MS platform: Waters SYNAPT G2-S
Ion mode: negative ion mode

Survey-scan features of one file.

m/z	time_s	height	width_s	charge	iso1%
864.447	618	3.5e3	36	-	-
822.436	618	3.0e3	35	-	-
788.521	618	2.0e3	18	-	-
471.266	618	1.7e3	7	-	-
845.481	618	1.4e3	28	-	-
816.557	618	1.2e3	21	-	-
905.508	618	8.6e2	49	-	-
833.605	618	7.7e2	18	-	-
476.278	618	6.9e2	17	-	-
904.489	618	5.4e2	9	-	-
847.440	619	3.4e3	23	-	-
594.286	619	3.3e3	20	1	43
283.111	619	2.6e3	5	-	-
868.470	619	1.2e3	21	-	-
648.348	619	8.5e2	54	-	-
930.499	619	8.1e2	21	-	-
662.440	619	7.3e2	20	-	-
676.384	619	7.3e2	12	-	-
796.580	619	6.7e2	12	-	-
636.350	619	6.7e2	43	-	-
805.487	619	6.7e2	4	-	-
846.436	620	3.3e3	35	-	-
985.472	620	2.8e3	49	-	-
496.304	620	2.7e3	4	-	-
901.542	620	2.1e3	65	1	72
839.434	620	2.0e3	36	-	-
841.449	620	2.0e3	34	-	-
865.498	620	1.6e3	26	-	-
880.601	620	1.6e3	5	-	-
650.366	620	1.5e3	39	-	-
873.456	620	1.4e3	31	-	-
134.895	620	1.3e3	23	-	-
847.543	620	1.3e3	18	-	-
934.451	620	1.2e3	24	-	-
889.458	620	1.1e3	18	-	-
845.530	620	1.1e3	14	-	-
845.468	620	1.0e3	21	-	-
818.560	620	9.7e2	10	1	67
921.496	620	9.0e2	49	-	-
893.569	620	8.4e2	7	-	-
959.455	620	8.2e2	24	-	-
760.520	620	7.5e2	24	-	-
852.491	620	7.4e2	8	-	-
957.441	620	6.6e2	21	-	-
810.549	621	3.3e3	21	1	51
814.431	621	3.1e3	31	-	-
807.507	621	2.5e3	28	-	-
1180.857	621	2.4e3	4	-	-
796.525	621	2.4e3	15	-	-
795.515	621	2.0e3	13	-	-
789.524	621	1.9e3	20	-	-
767.485	621	1.8e3	27	1	71
831.502	621	1.6e3	29	-	-
822.527	621	1.5e3	5	-	-
744.406	621	1.5e3	30	-	-
716.522	621	1.4e3	13	-	-
914.582	621	1.4e3	18	-	-
874.579	621	1.3e3	33	1	60
824.558	621	1.3e3	13	-	-
481.302	621	1.3e3	6	-	-
894.496	621	1.2e3	55	-	-
520.377	621	1.2e3	17	-	-
505.272	621	1.1e3	9	-	-
897.551	621	1.1e3	11	-	-
907.529	621	1.1e3	47	-	-
927.522	621	1.1e3	9	-	-
847.530	621	1.1e3	44	-	-
987.481	621	1.0e3	16	-	-
509.331	621	1.0e3	9	-	-
926.516	621	9.8e2	16	-	-
669.350	621	9.1e2	13	-	-
732.372	621	8.9e2	34	-	-
925.498	621	8.9e2	22	-	-
493.299	621	8.8e2	5	-	-
719.533	621	8.6e2	18	-	-
916.522	621	8.5e2	16	-	-
760.402	621	8.5e2	59	-	-
903.485	621	8.2e2	18	-	-
717.510	621	7.8e2	9	-	-
784.513	621	7.7e2	14	-	-
844.525	621	7.6e2	25	-	-
929.496	621	7.0e2	17	-	-
888.484	621	6.8e2	19	1	89
666.396	621	6.5e2	14	-	-
924.507	621	6.4e2	20	-	-
702.541	621	6.1e2	11	-	-
772.402	621	6.1e2	5	-	-
807.428	621	6.0e2	10	-	-
722.386	621	5.8e2	16	-	-
705.378	621	5.5e2	12	-	-
791.485	622	2.3e3	30	1	56
418.299	622	1.3e3	4	-	-
152.996	622	1.2e3	6	-	-
816.445	622	1.1e3	26	-	-
891.520	622	8.5e2	16	-	-
787.534	622	8.2e2	18	-	-
807.523	622	6.7e2	13	-	-
690.397	622	5.9e2	48	-	-
825.472	622	5.3e2	8	-	-
923.503	623	6.6e2	8	-	-
789.547	624	2.3e3	12	-	-
295.228	624	1.7e3	9	-	-
634.334	624	1.7e3	7	1	33
723.503	624	1.3e3	8	-	-
664.382	624	6.5e2	35	-	-
860.490	624	6.3e2	9	-	-
874.480	625	3.8e3	14	-	-
898.576	625	1.6e3	20	-	-
872.453	625	1.3e3	47	-	-
812.553	625	1.2e3	16	-	-
868.461	625	9.7e2	8	-	-
804.462	625	5.8e2	8	-	-
986.475	626	1.8e3	31	-	-
898.485	626	1.4e3	10	-	-
524.335	626	1.1e3	11	-	-
935.456	626	9.4e2	22	-	-
873.543	626	9.2e2	14	-	-
701.513	626	6.5e2	14	-	-
847.492	626	6.0e2	17	-	-
745.411	626	5.9e2	13	-	-
865.448	628	2.1e3	39	-	-
620.357	628	7.3e2	13	-	-
638.367	628	6.3e2	7	-	-
908.540	628	5.6e2	5	-	-
526.351	629	3.5e3	4	-	-
875.464	629	1.3e3	16	-	-
806.492	629	9.8e2	58	-	-
550.313	629	9.6e2	12	-	-
869.549	629	8.9e2	15	-	-
897.563	629	8.6e2	30	-	-
765.502	629	7.6e2	6	-	-
869.427	629	6.0e2	22	1	77
935.515	629	6.0e2	7	-	-
893.510	629	4.6e2	12	-	-
776.596	629	4.2e2	8	-	-
466.331	630	2.9e3	4	-	-
893.475	630	9.9e2	12	-	-
899.569	630	9.4e2	6	-	-
538.314	630	9.2e2	9	-	-
718.393	630	8.8e2	29	-	-
849.561	630	7.3e2	14	-	-
820.576	630	6.0e2	13	-	-
876.557	630	5.5e2	7	-	-
905.526	630	4.9e2	14	-	-
751.366	630	4.6e2	9	-	-
820.497	631	2.2e3	11	-	-
815.433	631	1.7e3	36	-	-
395.256	631	1.6e3	14	-	-
851.471	631	1.3e3	39	-	-
789.517	631	1.3e3	12	-	-
899.493	631	1.1e3	25	-	-
694.393	631	1.0e3	9	-	-
843.534	631	7.1e2	30	-	-
819.563	631	6.2e2	22	-	-
846.480	631	6.2e2	27	-	-
868.488	631	6.2e2	14	-	-
927.516	631	6.0e2	4	-	-
983.464	632	8.2e2	16	-	-
846.532	632	8.2e2	9	-	-
844.448	632	7.7e2	15	-	-
678.363	632	7.2e2	10	-	-
907.475	632	6.7e2	6	-	-
935.539	632	6.7e2	23	-	-
746.389	632	5.8e2	8	-	-
705.380	632	5.2e2	11	-	-
676.383	632	4.9e2	8	-	-
307.194	632	4.5e2	11	-	-
365.270	633	3.7e3	4	-	-
504.309	633	3.4e3	4	-	-
840.447	633	3.4e3	80	-	-
844.471	633	3.1e3	37	-	-
634.370	633	1.6e3	17	1	32
847.532	633	1.4e3	7	-	-
564.330	633	1.2e3	11	-	-
850.447	633	8.6e2	11	-	-
912.484	633	6.9e2	30	-	-
895.499	633	6.7e2	23	-	-
875.589	633	5.5e2	6	-	-
895.548	633	5.5e2	20	-	-
858.616	633	4.8e2	13	-	-
707.396	633	4.7e2	12	-	-
692.411	633	4.5e2	7	-	-
892.464	634	1.7e3	8	-	-
793.545	634	1.6e3	16	-	-
900.503	634	1.3e3	44	-	-
920.441	634	7.6e2	11	-	-
501.244	634	6.5e2	6	-	-
805.489	634	6.2e2	16	-	-
836.443	634	5.3e2	7	-	-
893.541	634	5.1e2	15	-	-
562.222	635	1.0e3	4	-	-
759.520	635	9.4e2	11	-	-
717.515	635	8.3e2	18	-	-
824.459	635	7.8e2	22	-	-
830.512	635	6.0e2	15	-	-
815.500	635	4.9e2	11	-	-
297.243	636	3.8e3	7	-	-
592.361	636	3.3e3	4	-	-
464.313	636	2.7e3	5	-	-
897.493	637	1.4e3	9	-	-
